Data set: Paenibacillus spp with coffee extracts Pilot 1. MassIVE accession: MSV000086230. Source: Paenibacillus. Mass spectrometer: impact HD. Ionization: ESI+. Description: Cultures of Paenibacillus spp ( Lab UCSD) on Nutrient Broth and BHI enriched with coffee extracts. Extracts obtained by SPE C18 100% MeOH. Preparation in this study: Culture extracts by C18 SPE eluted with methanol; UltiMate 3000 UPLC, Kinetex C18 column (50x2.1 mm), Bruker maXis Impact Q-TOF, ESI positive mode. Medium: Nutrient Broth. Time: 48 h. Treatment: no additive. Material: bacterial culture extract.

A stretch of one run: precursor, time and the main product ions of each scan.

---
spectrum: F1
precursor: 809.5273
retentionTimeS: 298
mz: [809.527, 737.505, 738.504, 807.522, 739.511, 131.045, 347.197, 807.443]
ab: [100, 8, 3, 1, 1, 1, 1, 1]

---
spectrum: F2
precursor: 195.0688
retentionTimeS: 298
mz: [138.042, 110.043, 195.068, 123.017, 83.029, 109.011, 69.011, 139.045, 98.030, 154.049]
ab: [100, 25, 24, 17, 9, 4, 3, 3, 2, 2]

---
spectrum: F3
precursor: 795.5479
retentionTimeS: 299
mz: [795.547]
ab: [100]

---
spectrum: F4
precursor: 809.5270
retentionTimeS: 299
mz: [809.526, 737.504, 738.513, 807.513, 807.438, 104.963, 315.180, 317.191]
ab: [100, 8, 2, 1, 1, 1, 1, 1]

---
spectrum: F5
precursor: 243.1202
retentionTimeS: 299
mz: [98.946, 116.958, 120.053, 134.973, 154.051, 124.061, 102.939, 71.918, 91.024, 152.982]
ab: [100, 42, 16, 14, 11, 6, 5, 5, 5, 4]

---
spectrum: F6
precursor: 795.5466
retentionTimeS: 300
mz: [795.547, 793.496]
ab: [100, 1]

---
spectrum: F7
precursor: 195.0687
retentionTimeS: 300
mz: [138.042, 110.043, 195.068, 123.016, 83.029, 109.012, 139.045, 154.050, 97.010, 98.030]
ab: [100, 30, 30, 17, 6, 4, 4, 3, 3, 2]

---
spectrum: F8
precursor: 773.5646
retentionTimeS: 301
mz: [117.064, 175.112, 771.445, 233.159, 115.048, 99.051, 771.941, 157.103, 291.203, 176.114]
ab: [100, 53, 38, 27, 18, 14, 12, 9, 8, 8]

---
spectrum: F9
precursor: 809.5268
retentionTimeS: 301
mz: [809.526, 807.518, 737.504, 807.430, 807.936, 738.505, 735.485, 345.182, 371.152, 806.086]
ab: [100, 10, 7, 4, 3, 2, 2, 2, 2, 1]

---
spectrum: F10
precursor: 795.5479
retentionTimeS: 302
mz: [795.547, 793.496]
ab: [100, 2]

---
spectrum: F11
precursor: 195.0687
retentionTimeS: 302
mz: [138.042, 195.068, 110.044, 123.017, 83.028, 154.049, 139.045, 98.030, 109.012]
ab: [100, 25, 23, 16, 6, 4, 4, 2, 2]

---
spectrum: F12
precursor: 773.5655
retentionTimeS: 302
mz: [117.064, 771.449, 175.112, 233.162, 157.100, 771.944, 99.050, 115.048, 176.119, 118.069]
ab: [100, 57, 46, 21, 19, 19, 12, 10, 10, 9]

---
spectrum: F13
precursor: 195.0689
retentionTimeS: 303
mz: [138.042, 110.044, 195.069, 123.017, 83.029, 109.012, 154.051, 139.044, 98.031, 69.011]
ab: [100, 28, 22, 14, 9, 4, 3, 3, 3, 2]

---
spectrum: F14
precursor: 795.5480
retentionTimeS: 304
mz: [795.547, 793.510]
ab: [100, 3]

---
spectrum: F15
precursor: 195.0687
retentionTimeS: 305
mz: [138.042, 110.044, 195.069, 123.016, 83.029, 109.012, 154.051, 139.043, 70.032, 69.011]
ab: [100, 30, 26, 16, 9, 5, 5, 3, 3, 2]

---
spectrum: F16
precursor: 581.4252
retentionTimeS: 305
mz: [157.099, 99.052, 115.048, 158.105, 548.352, 548.841, 579.168, 577.861, 578.365, 86.068]
ab: [100, 62, 53, 22, 18, 17, 16, 16, 15, 14]

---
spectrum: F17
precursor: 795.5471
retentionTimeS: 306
mz: [795.546, 793.530, 792.939, 793.957]
ab: [100, 32, 2, 1]

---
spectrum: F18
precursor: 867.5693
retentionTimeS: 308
mz: [867.569, 795.551, 796.555, 797.552, 131.045, 865.480, 195.068, 866.001]
ab: [100, 4, 2, 1, 1, 1, 1, 1]

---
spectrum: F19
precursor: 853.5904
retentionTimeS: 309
mz: [853.590, 851.541]
ab: [100, 1]

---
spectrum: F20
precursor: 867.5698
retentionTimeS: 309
mz: [867.569, 795.547, 796.552, 865.484, 865.558]
ab: [100, 6, 2, 1, 1]

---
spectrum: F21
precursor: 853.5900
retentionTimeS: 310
mz: [853.591, 851.538]
ab: [100, 1]

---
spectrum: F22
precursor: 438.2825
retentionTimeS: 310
mz: [438.282, 435.772, 195.071, 120.054, 222.949, 326.194, 417.232, 435.278, 155.058, 229.141]
ab: [100, 1, 1, 1, 1, 1, 1, 1, 1, 1]

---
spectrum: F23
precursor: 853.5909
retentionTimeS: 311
mz: [853.590, 851.539]
ab: [100, 2]

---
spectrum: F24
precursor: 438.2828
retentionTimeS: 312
mz: [438.281, 203.091, 84.050, 435.774, 117.061, 222.951, 232.116, 197.109]
ab: [100, 1, 1, 1, 1, 1, 1, 1]

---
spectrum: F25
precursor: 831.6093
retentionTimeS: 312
mz: [117.064, 175.112, 829.488, 115.048, 233.157, 99.052, 59.016, 157.099, 291.199, 215.146]
ab: [100, 83, 31, 24, 17, 14, 13, 12, 10, 9]

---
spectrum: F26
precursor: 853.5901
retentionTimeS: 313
mz: [853.590, 851.537]
ab: [100, 1]

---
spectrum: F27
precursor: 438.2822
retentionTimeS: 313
mz: [438.282, 435.771, 436.271, 222.949, 435.267, 229.137, 127.061, 183.128, 195.065, 156.051]
ab: [100, 1, 1, 1, 1, 1, 1, 1, 1, 1]

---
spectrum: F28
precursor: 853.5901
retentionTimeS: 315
mz: [853.589, 851.570, 851.998]
ab: [100, 4, 1]

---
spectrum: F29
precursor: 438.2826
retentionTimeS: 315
mz: [438.282, 435.772, 318.141, 129.079, 229.137, 290.165]
ab: [100, 2, 2, 2, 1, 1]

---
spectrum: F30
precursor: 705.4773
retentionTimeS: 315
mz: [705.477, 701.940, 702.437, 703.384, 702.941, 702.097, 703.884, 663.429, 703.447, 672.408]
ab: [100, 4, 2, 2, 1, 1, 1, 1, 1, 1]

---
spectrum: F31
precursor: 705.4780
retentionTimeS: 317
mz: [705.478, 701.941, 683.434, 702.444, 702.955, 703.877, 701.437, 703.440, 684.447, 703.396]
ab: [100, 4, 3, 3, 2, 1, 1, 1, 1, 1]

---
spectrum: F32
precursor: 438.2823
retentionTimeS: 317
mz: [438.282, 436.301, 222.947, 301.126, 379.191]
ab: [100, 7, 7, 6, 6]

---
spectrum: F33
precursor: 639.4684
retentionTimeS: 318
mz: [157.100, 636.397, 635.899, 99.051, 115.049, 636.901, 158.104, 117.065, 569.360, 613.377]
ab: [100, 70, 62, 51, 48, 39, 28, 23, 17, 14]

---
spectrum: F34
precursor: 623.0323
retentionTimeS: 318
mz: [540.004, 623.031, 477.987, 558.016, 475.989, 393.963, 455.984, 415.966, 413.970, 331.945]
ab: [100, 75, 37, 32, 24, 23, 20, 15, 14, 13]

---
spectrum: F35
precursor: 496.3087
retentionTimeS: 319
mz: [496.307, 467.302, 467.804, 240.156, 197.107, 371.196, 327.276, 117.029, 208.938, 155.056]
ab: [100, 7, 3, 2, 2, 2, 1, 1, 1, 1]

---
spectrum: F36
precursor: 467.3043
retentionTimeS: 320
mz: [467.304]
ab: [100]

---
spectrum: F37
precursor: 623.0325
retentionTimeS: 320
mz: [540.004, 623.031, 477.985, 558.014, 475.989, 393.964, 455.982, 413.969, 331.943, 415.965]
ab: [100, 80, 40, 37, 24, 23, 20, 17, 14, 12]

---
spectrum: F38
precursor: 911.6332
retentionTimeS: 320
mz: [911.632, 909.585, 117.065]
ab: [100, 1, 1]

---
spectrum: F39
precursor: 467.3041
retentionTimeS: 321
mz: [467.303, 466.276]
ab: [100, 1]

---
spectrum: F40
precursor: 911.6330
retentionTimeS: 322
mz: [911.632, 909.583]
ab: [100, 1]

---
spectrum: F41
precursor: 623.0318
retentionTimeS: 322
mz: [540.003, 623.032, 477.985, 558.016, 475.990, 393.963, 455.982, 413.970, 331.943, 415.966]
ab: [100, 81, 35, 34, 24, 23, 19, 15, 13, 13]

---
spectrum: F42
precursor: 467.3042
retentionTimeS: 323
mz: [467.304, 464.290, 203.094]
ab: [100, 1, 1]

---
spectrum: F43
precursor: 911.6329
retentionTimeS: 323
mz: [911.632, 909.590]
ab: [100, 1]

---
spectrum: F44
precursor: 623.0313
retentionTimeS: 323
mz: [540.004, 623.030, 477.985, 558.015, 393.963, 475.990, 455.983, 331.944, 415.966, 413.969]
ab: [100, 68, 37, 31, 23, 23, 21, 14, 14, 14]

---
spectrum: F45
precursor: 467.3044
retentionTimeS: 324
mz: [467.304, 389.237]
ab: [100, 1]

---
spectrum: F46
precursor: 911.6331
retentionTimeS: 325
mz: [911.632, 909.610]
ab: [100, 2]

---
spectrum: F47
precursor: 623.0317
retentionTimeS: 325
mz: [540.004, 623.031, 477.985, 558.015, 393.963, 475.988, 455.983, 415.965, 413.971, 331.944]
ab: [100, 71, 37, 33, 23, 22, 21, 16, 14, 12]

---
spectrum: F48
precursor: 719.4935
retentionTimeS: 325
mz: [719.493, 716.460, 716.963, 717.471, 677.443, 715.942]
ab: [100, 3, 2, 1, 1, 1]

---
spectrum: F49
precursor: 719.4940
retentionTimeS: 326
mz: [719.493, 716.459, 716.962, 677.446]
ab: [100, 1, 1, 1]

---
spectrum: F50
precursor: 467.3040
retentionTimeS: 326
mz: [467.303, 210.204, 464.307, 195.068, 196.186, 128.929, 117.061, 176.045]
ab: [100, 3, 1, 1, 1, 1, 1, 1]

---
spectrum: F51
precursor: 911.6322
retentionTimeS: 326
mz: [911.632, 909.619, 150.030, 358.085, 168.042]
ab: [100, 13, 1, 1, 1]

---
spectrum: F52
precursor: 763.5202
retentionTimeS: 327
mz: [763.520, 760.472, 759.970, 761.978, 761.495, 721.465, 742.491, 760.987, 380.954, 358.137]
ab: [100, 2, 2, 1, 1, 1, 1, 1, 1, 1]

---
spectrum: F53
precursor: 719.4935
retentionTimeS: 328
mz: [719.493, 677.446]
ab: [100, 1]

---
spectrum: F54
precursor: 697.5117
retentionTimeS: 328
mz: [157.100, 694.445, 694.948, 115.049, 99.051, 695.449, 693.926, 695.940, 158.104, 117.063]
ab: [100, 45, 31, 29, 22, 13, 11, 11, 9, 8]

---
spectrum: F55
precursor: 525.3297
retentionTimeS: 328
mz: [525.329, 496.325, 496.828, 497.328, 467.307, 489.313, 117.028, 166.065, 497.821, 293.156]
ab: [100, 11, 4, 2, 1, 1, 1, 1, 1, 1]

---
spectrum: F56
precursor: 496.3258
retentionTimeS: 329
mz: [496.326, 495.301, 495.808]
ab: [100, 1, 1]

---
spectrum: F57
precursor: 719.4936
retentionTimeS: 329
mz: [719.494, 677.446]
ab: [100, 1]

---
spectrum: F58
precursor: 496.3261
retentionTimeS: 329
mz: [496.325, 495.300]
ab: [100, 1]

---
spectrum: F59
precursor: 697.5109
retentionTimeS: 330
mz: [157.099, 115.048, 694.447, 99.050, 694.950, 695.443, 158.102, 693.922, 117.066, 215.146]
ab: [100, 53, 51, 42, 29, 22, 20, 18, 12, 11]

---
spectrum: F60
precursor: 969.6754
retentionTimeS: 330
mz: [969.676, 967.626, 117.064]
ab: [100, 1, 1]
